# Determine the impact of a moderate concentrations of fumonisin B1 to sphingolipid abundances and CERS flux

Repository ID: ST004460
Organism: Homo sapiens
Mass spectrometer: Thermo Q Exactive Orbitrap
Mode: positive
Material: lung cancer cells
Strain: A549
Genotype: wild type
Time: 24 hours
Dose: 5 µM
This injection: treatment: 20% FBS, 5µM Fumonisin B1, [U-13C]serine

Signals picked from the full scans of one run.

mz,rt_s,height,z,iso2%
653.665,887,3.9e5,-,-
673.575,887,2.9e5,-,-
654.668,887,1.3e6,1,11
880.681,887,2.1e5,-,-
668.620,888,5.2e5,-,-
676.649,888,3.7e5,1,-
633.582,888,3.5e5,-,-
882.687,888,2.3e5,1,-
946.728,888,3.1e5,1,-
1410.952,889,2.5e5,1,-
669.623,889,2.3e5,-,-
634.586,889,1.7e5,-,-
696.688,889,1.6e5,1,-
881.684,889,1.5e5,-,-
1404.993,890,6.0e5,1,46
920.313,890,2.2e5,1,73
1387.968,890,1.7e5,1,42
829.727,891,1.1e6,-,-
1409.949,891,2.9e5,-,-
1467.010,891,2.8e5,1,-
1665.462,891,2.3e5,1,-
678.667,892,2.7e5,1,-
676.661,892,1.4e5,1,-
551.504,893,9.4e5,1,-
830.730,893,6.4e5,1,-
1470.950,893,3.5e5,1,-
845.702,893,2.1e5,-,-
1491.927,893,1.7e5,-,-
1447.965,894,1.0e6,1,-
1425.983,895,5.3e5,1,44
1446.019,895,3.5e5,1,-
647.654,895,2.7e5,-,-
686.643,895,1.9e5,1,-
1492.932,895,1.6e5,-,-
648.657,895,7.9e5,1,9
1449.971,895,4.5e5,1,12
1469.946,895,3.8e5,-,-
646.650,895,3.4e5,-,-
688.650,895,3.2e5,1,-
523.473,895,1.5e5,1,-
922.728,896,1.5e6,1,21
666.668,896,5.5e5,1,-
694.635,896,2.9e5,1,-
664.661,896,2.5e5,1,-
944.709,896,2.2e5,1,-
661.590,896,2.0e5,1,-
659.598,897,1.8e5,-,-
699.591,898,1.5e5,1,-
814.670,899,1.5e5,1,-
860.712,900,2.6e5,-,-
925.747,901,1.8e5,-,-
948.743,902,3.2e5,-,-
1419.932,902,2.3e5,1,-
1436.968,902,2.3e5,-,-
1397.948,902,6.6e5,1,45
1375.966,902,4.1e5,1,44
906.761,902,2.3e5,-,-
1413.982,902,1.6e5,1,46
1392.993,903,1.3e6,1,37
1431.009,903,6.0e5,-,-
1433.015,903,2.4e5,-,-
1435.964,903,2.6e5,-,-
949.746,904,2.0e5,-,-
1432.012,904,4.7e5,-,-
905.758,905,3.2e5,-,-
608.567,906,4.0e5,-,-
899.792,906,1.4e6,-,-
915.767,906,3.0e5,-,-
746.673,906,1.9e5,-,-
594.551,907,1.2e6,1,9
750.625,907,2.3e5,1,-
923.845,908,2.2e5,-,-
609.570,908,1.9e5,-,-
744.666,909,1.1e6,1,-
1473.980,909,4.3e5,1,50
749.621,909,3.6e5,-,-
946.881,909,1.6e5,-,-
897.846,909,1.5e5,-,-
892.828,910,7.1e5,-,-
962.818,910,3.8e5,1,35
923.273,910,2.4e5,-,-
1827.515,910,2.3e5,1,-
984.896,910,2.2e5,-,-
856.716,910,1.7e5,-,-
1469.024,910,9.3e5,1,49
575.504,910,5.2e5,-,-
912.804,910,5.1e5,-,-
914.763,910,5.0e5,-,-
1496.964,910,1.6e5,1,41
886.728,911,5.3e5,1,22
820.849,911,1.7e5,-,-
922.273,911,1.5e5,2,-
923.772,911,2.6e5,1,-
1445.946,912,9.9e5,1,-
1439.935,912,2.5e5,1,46
1831.513,912,1.9e5,-,-
1461.918,912,1.7e5,1,45
1467.927,912,4.1e5,1,45
576.507,912,2.1e5,-,-
1034.912,913,3.4e5,-,-
924.273,913,2.0e5,-,-
810.792,914,1.6e5,-,-
947.881,914,1.7e6,1,-
874.787,914,9.5e5,1,21
740.713,914,1.5e5,1,-
912.743,915,2.7e5,1,-
699.595,916,9.9e5,1,8
949.887,916,3.8e5,1,-
1032.897,916,2.0e5,-,-
721.578,916,1.8e5,1,-
879.743,916,1.5e5,1,-
1033.900,919,1.5e5,-,-
744.593,920,1.5e5,-,-
1457.024,921,2.9e5,1,40
694.650,921,5.0e5,-,-
732.618,921,2.0e5,1,-
956.777,922,5.0e5,-,-
888.803,923,8.6e5,-,-
1000.834,923,7.9e5,1,-
957.780,924,1.8e5,-,-
907.853,924,1.5e6,-,-
911.805,924,3.2e5,-,-
695.654,924,2.8e5,-,-
971.748,924,2.3e5,1,-
699.607,924,1.9e5,-,-
782.724,924,1.8e5,-,-
889.806,925,5.3e5,-,-
1465.950,925,2.1e5,1,67
955.774,926,7.6e5,-,-
1407.008,926,3.4e5,1,36
662.672,926,1.2e6,1,10
660.666,926,4.9e5,-,-
678.676,926,4.2e5,-,-
953.828,926,3.3e5,-,-
601.519,926,3.3e5,1,-
1427.998,927,1.8e6,1,48
1471.961,927,9.9e5,1,48
680.683,927,9.4e5,1,9
702.665,927,5.5e5,1,-
1493.943,927,4.1e5,1,50
679.680,927,3.2e5,-,-
700.657,927,2.9e5,1,-
1002.840,927,2.3e5,-,-
492.427,927,1.6e5,-,-
890.809,927,1.8e5,-,-
661.669,928,3.9e5,-,-
1495.039,928,2.0e5,1,-
1411.963,928,1.9e5,1,-
753.732,929,1.7e5,-,-
685.617,929,1.5e5,-,-
636.666,929,2.9e5,-,-
1035.916,929,2.5e5,-,-
1739.479,929,2.1e5,1,-
908.856,931,4.5e5,1,-
1722.468,931,3.5e5,-,-
983.884,931,2.1e5,-,-
858.695,931,3.7e5,1,94
584.562,931,3.3e5,1,-
684.614,931,2.8e5,-,-
1720.469,932,2.2e5,-,-
1738.480,932,1.4e5,-,-
941.805,933,2.1e5,1,-
1723.468,933,3.2e5,1,59
1721.469,933,2.4e5,-,-
988.834,933,1.6e5,-,-
896.709,934,3.0e5,1,-
752.729,934,2.3e5,-,-
1052.856,934,1.6e5,-,-
1649.449,936,2.4e5,-,-
522.561,937,2.1e5,1,-
1435.030,937,5.0e5,-,-
1647.450,937,1.9e5,-,-
1071.585,937,1.9e5,-,-
1650.448,938,1.9e5,1,-
479.483,938,1.5e5,-,-
1648.449,939,2.6e5,-,-
1459.961,939,1.9e5,1,-
577.519,939,1.7e6,-,-
1433.024,939,1.1e6,1,-
1050.850,939,4.5e5,1,-
1415.997,939,3.1e5,1,52
748.791,940,2.5e5,1,-
731.765,940,2.3e5,1,-
994.331,940,1.8e5,1,60
1437.979,940,5.4e5,1,44
1436.034,940,1.7e5,-,-
670.635,940,1.5e5,-,-
985.900,942,1.6e5,-,-
902.809,943,5.2e5,-,-
1497.977,943,4.4e5,-,-
1520.962,943,1.9e5,-,-
1478.001,943,6.6e5,1,12
578.523,943,6.4e5,1,-
552.507,943,3.0e5,-,-
549.488,943,2.5e5,-,-
1475.051,943,1.8e5,-,-
1395.008,944,5.7e5,1,39
922.724,944,4.9e5,-,-
872.719,944,4.2e5,-,-
946.735,944,1.9e5,-,-
1377.981,944,1.8e5,1,53
967.821,944,2.9e5,1,-
1519.958,944,2.1e5,-,-
1475.994,945,1.3e6,1,-
551.504,945,7.1e5,-,-
1454.013,945,6.7e5,1,46
1063.303,945,6.6e5,2,-
930.761,945,5.1e5,-,-
1498.980,945,4.6e5,1,-
1399.963,945,3.0e5,1,42
982.881,945,3.0e5,-,-
880.797,945,2.8e5,1,-
901.806,945,1.6e6,-,-
871.716,945,7.1e5,-,-
923.728,945,3.5e5,-,-
945.732,945,2.8e5,-,-
782.724,945,2.5e5,1,-
2108.573,945,2.5e5,1,-
873.721,945,1.7e5,-,-
1474.049,946,4.3e5,-,-
1683.540,946,2.1e5,1,-
606.554,946,1.7e5,-,-
579.536,946,3.1e5,-,-
697.654,946,2.5e5,-,-
929.758,948,7.5e5,-,-
696.651,948,4.0e5,-,-
661.614,948,3.1e5,-,-
701.606,948,2.2e5,-,-
926.759,949,5.8e5,1,26
909.789,951,5.9e5,-,-
938.818,951,6.0e5,-,-
955.853,951,5.1e5,-,-
987.915,951,2.9e5,-,-
940.824,951,1.5e5,-,-
939.821,953,3.7e5,-,-
986.912,954,4.1e5,-,-
1425.979,954,1.3e6,-,-
1403.998,954,8.7e5,1,-
1427.986,954,5.4e5,-,-
1463.995,954,3.3e5,1,43
1442.013,954,1.6e5,-,-
1469.942,955,2.0e5,1,-
1426.983,956,1.2e6,-,-
1423.031,956,1.0e6,1,-
954.850,956,7.2e5,-,-
1459.040,956,6.9e5,1,44
1447.962,956,4.5e5,1,-
910.792,956,3.6e5,-,-
1406.005,956,3.3e5,1,-
1443.016,956,1.7e5,-,-
1428.990,956,2.0e5,-,-
1061.931,958,1.4e5,-,-
722.666,963,5.3e5,1,13
727.621,963,2.6e5,1,-
1497.054,964,3.8e5,1,54
687.629,964,2.2e5,1,-
1502.010,964,1.9e5,1,-
979.848,965,2.3e5,-,-
1060.928,967,1.8e5,-,-
1475.984,968,4.0e5,-,-
1455.004,968,4.0e5,-,-
1473.976,968,8.5e5,-,-
1432.020,968,5.9e5,-,-
575.504,968,2.4e5,1,-
1467.966,968,2.0e5,1,-
1430.013,970,1.4e6,1,-
1433.023,970,2.2e5,-,-
1474.980,971,7.7e5,-,-
1027.853,971,5.1e5,-,-
1495.958,971,4.5e5,1,40
838.787,973,4.6e5,-,-
1028.856,973,2.0e5,-,-
916.765,973,2.2e5,2,-
1815.497,973,2.0e5,1,50
839.790,975,2.4e5,1,18
909.868,975,2.0e5,-,-
1026.849,975,6.7e5,-,-
982.792,975,2.6e5,-,-
915.764,975,2.1e5,2,-
1813.498,975,1.6e5,1,-
1409.023,975,1.6e5,1,51
978.841,977,6.4e5,-,-
981.789,978,3.2e5,-,-
729.677,978,1.8e5,1,-
921.776,979,1.6e5,-,-
620.566,981,5.4e5,1,-
940.778,981,3.6e5,-,-
836.807,981,3.1e5,-,-
949.860,982,1.6e5,1,-
608.567,982,2.0e5,-,-
941.781,983,2.5e5,-,-
770.681,983,1.6e6,1,-
369.352,983,6.0e5,-,-
1437.046,983,1.5e5,-,-
837.810,984,1.8e5,-,-
1521.974,984,2.8e5,-,-
918.844,985,3.9e5,-,-
1479.013,986,1.4e6,1,-
1500.995,986,5.5e5,-,-
1435.039,986,4.0e5,-,-
370.355,986,1.8e5,-,-
1493.982,986,1.5e5,-,-
1456.028,986,7.2e5,1,48
1522.977,986,2.6e5,-,-
1439.994,987,1.9e5,1,-
1478.010,987,1.4e6,-,-
1499.992,987,5.4e5,-,-
772.688,987,2.8e5,-,-
1481.020,987,2.4e5,1,-
1424.392,988,1.1e6,1,-
775.637,988,5.0e5,1,-
1501.999,988,2.7e5,1,-
892.834,988,1.6e5,-,-
866.818,988,1.4e5,-,-
1436.042,988,3.6e5,-,-
769.675,988,1.5e5,-,-
601.519,989,1.5e5,1,-
603.535,990,7.4e5,1,-
1431.389,990,1.5e5,-,-
1007.884,991,1.9e5,-,-
937.821,992,2.0e5,-,-
933.779,992,1.6e5,-,-
883.764,993,6.8e5,-,-
1006.881,993,2.6e5,-,-
953.828,993,4.4e5,-,-
906.813,993,2.7e5,1,-
899.738,995,1.6e5,-,-
955.773,996,9.7e5,1,-
879.812,996,9.5e5,1,-
933.868,996,8.6e5,-,-
897.731,996,7.3e5,-,-
931.773,996,6.4e5,1,-
578.523,996,5.9e5,-,-
971.747,996,3.2e5,1,-
962.912,996,2.6e5,1,-
1735.572,996,1.7e5,1,70
947.747,996,1.6e5,-,-
898.735,998,4.5e5,-,-
577.519,999,1.4e6,-,-
957.780,999,2.3e5,-,-
1461.055,1000,5.2e5,-,-
1445.030,1000,1.5e5,-,-
932.865,1000,1.3e6,-,-
1462.058,1001,4.7e5,-,-
905.758,1001,2.6e5,-,-
901.806,1003,8.6e5,-,-
969.837,1003,2.9e5,1,30
1463.061,1003,2.4e5,-,-
965.837,1003,2.3e5,1,-
1466.010,1004,2.3e5,1,51
357.147,1004,1.8e5,-,-
930.850,1006,7.4e5,1,-
725.621,1006,2.0e5,-,-
906.761,1006,1.5e5,-,-
1406.013,1006,7.0e5,1,41
1449.977,1006,5.1e5,1,39
964.834,1006,3.7e5,-,-
721.669,1006,2.5e5,1,-
1471.958,1006,2.2e5,1,48
903.762,1007,2.0e5,-,-
935.805,1007,1.6e5,1,-
1427.995,1007,1.2e6,1,44
1099.617,1007,2.3e5,1,19
720.666,1009,4.1e5,-,-
712.645,1009,2.7e5,1,-
902.759,1009,3.0e5,-,-
1573.432,1010,2.6e5,-,-
1504.027,1011,1.4e5,-,-
1499.071,1011,2.5e5,1,-
371.163,1011,2.3e5,-,-
1572.431,1011,1.9e5,-,-
1004.865,1011,1.7e5,-,-
1574.431,1013,3.4e5,1,-
808.776,1013,2.2e5,-,-
883.795,1017,2.3e5,-,-
698.666,1019,2.7e5,1,-
703.622,1020,2.0e5,1,-
882.791,1021,3.7e5,-,-
1432.028,1021,3.0e5,1,51
550.593,1021,2.1e5,1,-
663.629,1021,1.9e5,1,-
1449.056,1021,1.2e6,1,39
1454.011,1021,5.8e5,1,44
1475.993,1021,2.4e5,-,-
887.690,1023,5.8e5,-,-
839.790,1023,3.6e5,-,-
903.664,1023,2.0e5,-,-
929.777,1023,1.7e5,1,-
1476.996,1023,1.7e5,-,-
1452.065,1024,1.8e5,-,-
888.693,1025,3.7e5,1,-
959.782,1025,1.8e5,-,-
838.787,1026,6.3e5,-,-
778.745,1026,1.5e5,-,-
507.514,1027,1.7e5,1,-
864.803,1027,6.5e5,-,-
724.682,1027,4.5e5,1,12
980.866,1027,3.5e5,-,-
961.282,1027,2.0e5,2,-
729.637,1028,2.9e5,1,-
